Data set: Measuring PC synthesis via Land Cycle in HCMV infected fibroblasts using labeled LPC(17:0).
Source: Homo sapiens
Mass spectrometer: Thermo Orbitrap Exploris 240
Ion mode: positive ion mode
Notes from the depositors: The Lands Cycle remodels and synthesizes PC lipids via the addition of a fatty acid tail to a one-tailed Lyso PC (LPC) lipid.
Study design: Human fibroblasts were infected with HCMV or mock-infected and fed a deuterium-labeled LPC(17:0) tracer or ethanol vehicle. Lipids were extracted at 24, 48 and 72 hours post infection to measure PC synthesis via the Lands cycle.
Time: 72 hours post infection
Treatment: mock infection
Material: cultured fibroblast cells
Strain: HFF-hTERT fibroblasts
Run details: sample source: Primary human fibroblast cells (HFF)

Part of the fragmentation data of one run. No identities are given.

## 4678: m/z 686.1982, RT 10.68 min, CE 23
above 20% of base peak at m/z 431.0870; 430.0900; 429.0889; 355.0682; 357.0681; 202.0773; 361.0255; 359.0288; 356.0710.
below 20% at m/z 686.2007; 221.0844; 360.0289; 239.0940; 491.0498; 343.0158; 103.8487; 94.9936; 570.0802; 118.1459.

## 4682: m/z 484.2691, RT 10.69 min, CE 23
above 20% of base peak at m/z 484.2745; 202.0777.
below 20% at m/z 399.1783; 89.0598; 467.3563; 228.9692; 107.9670; 365.0446; 127.0007; 386.1166; 184.0105; 143.1228; 436.7125.

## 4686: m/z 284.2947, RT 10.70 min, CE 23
above 20% of base peak at m/z 284.2945.

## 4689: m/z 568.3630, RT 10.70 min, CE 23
above 20% of base peak at m/z 483.2710; 202.0895; 228.9671; 379.2928; 115.9421; 326.1549; 413.5067; 457.1597; 230.2008; 250.3039.

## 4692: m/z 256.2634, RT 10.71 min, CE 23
above 20% of base peak at m/z 256.2632.

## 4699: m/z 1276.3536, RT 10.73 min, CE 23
above 20% of base peak at m/z 355.0696; 429.0883; 299.0616; 221.0842; 415.0362; 239.0949; 359.0284; 281.0511; 225.0430.
below 20% at m/z 503.1050; 149.0445; 295.1027; 341.0185; 369.1224; 228.9671; 202.0894; 356.0713; 418.9976; 430.0885; 1059.8424; 563.0737; 313.1143; 500.6879; 618.5936; 222.0869; 302.3037; 293.6945; 336.4009.

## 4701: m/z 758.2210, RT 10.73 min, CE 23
above 20% of base peak at m/z 299.0614; 503.1076; 429.0886; 355.0692; 281.0506; 758.2214; 415.0366; 221.0842; 184.0734; 359.0286.
below 20% at m/z 239.0951; 295.1030; 202.0893; 341.0177; 413.9764.

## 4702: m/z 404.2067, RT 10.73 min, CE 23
above 20% of base peak at m/z 202.0896; 404.2075; 317.3531; 104.0394; 118.9877; 296.0412; 91.8596.

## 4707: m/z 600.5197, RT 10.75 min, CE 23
above 20% of base peak at m/z 202.0895; 64.0487; 145.0728; 228.9665; 439.3578; 447.2814; 557.3005; 282.2898; 583.8928; 65.0738.

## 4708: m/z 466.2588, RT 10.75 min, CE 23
above 20% of base peak at m/z 202.0897; 258.2340; 456.7886; 381.1693; 135.1177; 50.9243.

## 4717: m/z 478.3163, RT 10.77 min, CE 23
above 20% of base peak at m/z 65.0832; 258.7310; 454.3893; 362.0045; 85.9088; 211.8465; 267.8091; 141.8509.

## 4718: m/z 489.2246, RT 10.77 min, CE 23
above 20% of base peak at m/z 489.2252.
below 20% at m/z 377.1887; 433.2507; 202.0894; 228.9617; 275.0974; 71.0572.

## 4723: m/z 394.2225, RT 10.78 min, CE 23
above 20% of base peak at m/z 228.9714; 228.9594; 119.0720.

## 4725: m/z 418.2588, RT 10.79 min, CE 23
above 20% of base peak at m/z 228.9660; 85.9993; 129.3698; 56.6581; 68.7083; 57.3847; 56.0297.

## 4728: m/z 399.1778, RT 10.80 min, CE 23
above 20% of base peak at m/z 399.1777.
below 20% at m/z 134.1175; 116.1069; 380.3536; 381.3552; 81.0700; 155.1429; 57.0699.

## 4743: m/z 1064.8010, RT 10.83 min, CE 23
above 20% of base peak at m/z 355.0694; 371.0995; 429.0890; 356.0712; 299.0616; 359.0285; 357.0673.
below 20% at m/z 430.0883; 431.0878; 281.0500; 445.1187; 285.0095; 470.7942; 372.1008; 632.7236; 609.1606; 446.1206; 371.0747.

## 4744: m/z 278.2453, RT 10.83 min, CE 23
above 20% of base peak at m/z 278.2454.
below 20% at m/z 53.9359; 263.8378; 139.1765; 203.0692; 146.0278; 97.8804.

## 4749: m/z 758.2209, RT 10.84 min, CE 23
above 20% of base peak at m/z 184.0733; 299.0608; 505.1059; 431.0882.
below 20% at m/z 301.0595; 417.0352; 281.0515; 300.0618; 429.0899; 504.1078; 202.0894; 355.0700; 356.0701; 503.1077; 416.0368; 357.0704; 239.0947; 361.0266; 675.5494; 228.9716; 415.0363; 341.0194; 149.0450; 359.0305; 149.1189; 360.0276; 133.0859; 221.0849.

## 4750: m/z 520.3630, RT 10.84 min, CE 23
above 20% of base peak at m/z 202.0896; 372.0686; 331.1837; 350.1002; 262.0618.

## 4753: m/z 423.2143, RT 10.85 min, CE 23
above 20% of base peak at m/z 423.2140.
below 20% at m/z 228.9707; 60.9531; 157.9127; 105.1191; 192.1020; 222.2751.

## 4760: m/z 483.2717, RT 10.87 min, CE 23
above 20% of base peak at m/z 399.1776; 467.3571; 228.9674; 133.0862; 229.2167; 387.3430; 415.8275; 67.0996; 247.7455; 86.8792; 62.9777.

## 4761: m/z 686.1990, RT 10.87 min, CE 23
above 20% of base peak at m/z 431.0872; 429.0886; 430.0885; 357.0677; 355.0708; 361.0261; 356.0712.
below 20% at m/z 359.0308; 221.0848; 360.0285; 343.0159; 686.2004; 239.0948; 341.0170; 105.0205; 179.1537; 175.9532; 220.1813; 680.8248; 151.9770; 437.3805.

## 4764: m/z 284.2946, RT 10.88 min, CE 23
above 20% of base peak at m/z 284.2945.

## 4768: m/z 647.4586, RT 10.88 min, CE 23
above 20% of base peak at m/z 647.4573.
below 20% at m/z 474.0143; 89.0598; 269.7159; 394.6833; 77.9990.

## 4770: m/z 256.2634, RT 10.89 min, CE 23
above 20% of base peak at m/z 256.2629.

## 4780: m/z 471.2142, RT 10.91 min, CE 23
above 20% of base peak at m/z 471.2143.
below 20% at m/z 202.0780; 405.3220; 237.1333; 173.1406; 408.7573; 356.2777; 69.9010; 130.0047; 240.1707; 98.0417; 52.9981.

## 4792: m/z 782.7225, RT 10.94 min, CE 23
above 20% of base peak at m/z 102.1278; 202.0779; 184.0738.
below 20% at m/z 638.4349; 253.0022; 429.3451; 556.1161; 443.9455; 109.8981; 89.8625; 595.7760; 206.1083; 245.1891; 442.0198; 213.2383.

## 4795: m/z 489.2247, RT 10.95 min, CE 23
above 20% of base peak at m/z 489.2256.
below 20% at m/z 202.0780; 433.2496; 377.1886; 228.9673; 396.1358; 88.0581; 77.8894; 202.8123; 221.7968; 452.7324; 243.1166; 67.9100.

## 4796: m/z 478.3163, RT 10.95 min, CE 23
above 20% of base peak at m/z 202.0779.
below 20% at m/z 419.1844; 224.9506; 443.4601; 443.4226; 82.8940; 228.7562; 196.1466; 132.9893.

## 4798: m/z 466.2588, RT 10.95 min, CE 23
above 20% of base peak at m/z 202.0784; 63.9017; 381.1674; 74.0554; 241.8238.
below 20% at m/z 50.0114; 135.1506.
